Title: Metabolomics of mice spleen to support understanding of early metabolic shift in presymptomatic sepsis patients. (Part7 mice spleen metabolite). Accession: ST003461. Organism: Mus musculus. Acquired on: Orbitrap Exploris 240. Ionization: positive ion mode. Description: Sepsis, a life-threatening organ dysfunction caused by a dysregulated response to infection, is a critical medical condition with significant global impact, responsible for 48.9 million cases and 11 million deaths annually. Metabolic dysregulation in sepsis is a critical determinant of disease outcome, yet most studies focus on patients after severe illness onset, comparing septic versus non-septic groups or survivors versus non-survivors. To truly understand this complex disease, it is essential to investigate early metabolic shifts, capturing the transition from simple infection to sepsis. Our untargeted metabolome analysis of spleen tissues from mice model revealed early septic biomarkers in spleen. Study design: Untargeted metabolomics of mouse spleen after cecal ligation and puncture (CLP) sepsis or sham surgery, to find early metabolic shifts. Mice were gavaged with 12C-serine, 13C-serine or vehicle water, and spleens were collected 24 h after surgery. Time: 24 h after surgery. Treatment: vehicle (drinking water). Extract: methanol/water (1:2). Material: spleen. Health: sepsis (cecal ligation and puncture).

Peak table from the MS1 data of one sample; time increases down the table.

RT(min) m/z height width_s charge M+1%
7.00 382.210 1.3e6 3 - -
7.00 320.207 1.3e6 3 - -
7.00 622.418 1.3e6 3 - -
7.00 763.171 1.1e6 3 2 119
7.00 185.165 7.7e5 3 - -
7.00 642.534 4.7e5 3 - -
7.00 622.531 4.4e5 3 - -
7.01 583.649 3.4e6 3 3 103
7.01 874.970 1.8e6 3 2 111
7.01 352.166 1.3e6 3 - -
7.01 802.415 1.2e6 3 2 144
7.01 423.275 9.2e5 3 2 43
7.01 77.039 6.3e5 2 - -
7.01 757.869 5.3e5 3 2 71
7.01 886.468 4.1e5 3 - -
7.01 514.371 3.9e5 4 - -
7.01 730.886 3.6e5 3 - -
7.01 324.189 3.3e5 5 - -
7.02 318.181 1.5e6 3 - -
7.02 704.339 1.4e6 3 2 91
7.02 113.060 9.7e5 3 - -
7.02 720.308 8.1e5 3 2 81
7.02 801.385 7.1e5 3 2 98
7.02 772.384 6.2e5 3 2 88
7.02 219.123 5.7e5 3 - -
7.02 227.212 5.7e5 3 - -
7.02 783.468 4.6e5 3 3 143
7.02 530.830 4.6e5 3 - -
7.02 727.755 4.0e5 3 3 130
7.02 715.331 3.7e5 3 - -
7.02 710.331 3.4e5 3 - -
7.03 824.187 3.3e6 3 - -
7.03 747.856 2.4e6 3 2 71
7.03 823.686 2.0e6 3 1 61
7.03 659.551 1.3e6 3 - -
7.03 659.351 1.2e6 3 - -
7.03 81.875 1.2e6 3 - -
7.03 763.824 1.1e6 3 2 69
7.03 81.930 1.0e6 3 - -
7.03 659.752 6.4e5 3 - -
7.03 316.223 6.1e5 3 - -
7.03 659.150 6.0e5 3 - -
7.03 346.234 5.6e5 3 - -
7.03 747.620 4.7e5 3 - -
7.03 733.212 4.7e5 3 - -
7.03 350.153 4.6e5 3 - -
7.03 733.011 4.4e5 3 - -
7.03 81.986 4.3e5 3 - -
7.03 763.321 4.2e5 2 - -
7.03 719.804 3.6e5 3 - -
7.03 747.422 3.6e5 3 - -
7.03 368.216 3.5e5 5 - -
7.03 338.205 3.4e5 3 - -
7.03 731.298 3.3e5 3 2 77
7.04 529.330 2.5e6 3 2 62
7.04 479.229 9.3e5 3 1 30
7.04 445.288 8.9e5 3 - -
7.04 299.140 8.7e5 3 - -
7.04 378.239 7.3e5 5 - -
7.04 778.766 7.0e5 3 - -
7.04 276.126 4.9e5 3 - -
7.04 779.099 4.5e5 3 - -
7.04 717.142 4.3e5 3 - -
7.04 716.891 4.2e5 3 2 104
7.04 588.835 3.8e5 3 - -
7.04 775.317 3.5e5 3 - -
7.04 758.845 3.1e5 3 2 112
7.04 212.176 3.0e5 3 - -
7.05 342.239 1.4e6 4 - -
7.05 364.233 5.8e5 3 - -
7.05 111.117 5.5e5 3 - -
7.05 376.224 4.7e5 9 - -
7.05 69.070 3.9e5 3 - -
7.05 501.211 3.1e5 3 - -
7.07 467.301 9.6e5 3 2 39
7.07 203.121 6.7e5 3 - -
7.07 631.530 5.9e5 3 - -
7.08 588.321 3.1e6 3 3 94
7.08 630.929 2.7e6 3 - -
7.08 631.129 2.2e6 3 - -
7.08 311.142 1.7e6 3 - -
7.08 630.728 1.7e6 3 1 13
7.08 631.330 1.3e6 3 - -
7.08 793.906 5.4e5 5 2 51
7.08 881.978 4.9e5 2 2 93
7.08 453.344 4.3e5 3 - -
7.08 325.222 4.1e5 5 - -
7.08 793.653 3.1e5 3 2 144
7.08 802.138 3.0e5 3 - -
7.09 769.152 2.6e6 4 - -
7.09 769.335 2.1e6 4 1 36
7.09 489.315 9.6e5 3 2 42
7.09 769.516 9.2e5 4 - -
7.09 846.467 7.4e5 5 - -
7.09 705.474 5.6e5 5 - -
7.09 770.969 5.1e5 3 - -
7.09 819.047 4.5e5 3 - -
7.09 774.054 4.3e5 3 - -
7.09 851.458 3.8e5 5 - -
7.09 708.140 3.7e5 3 - -
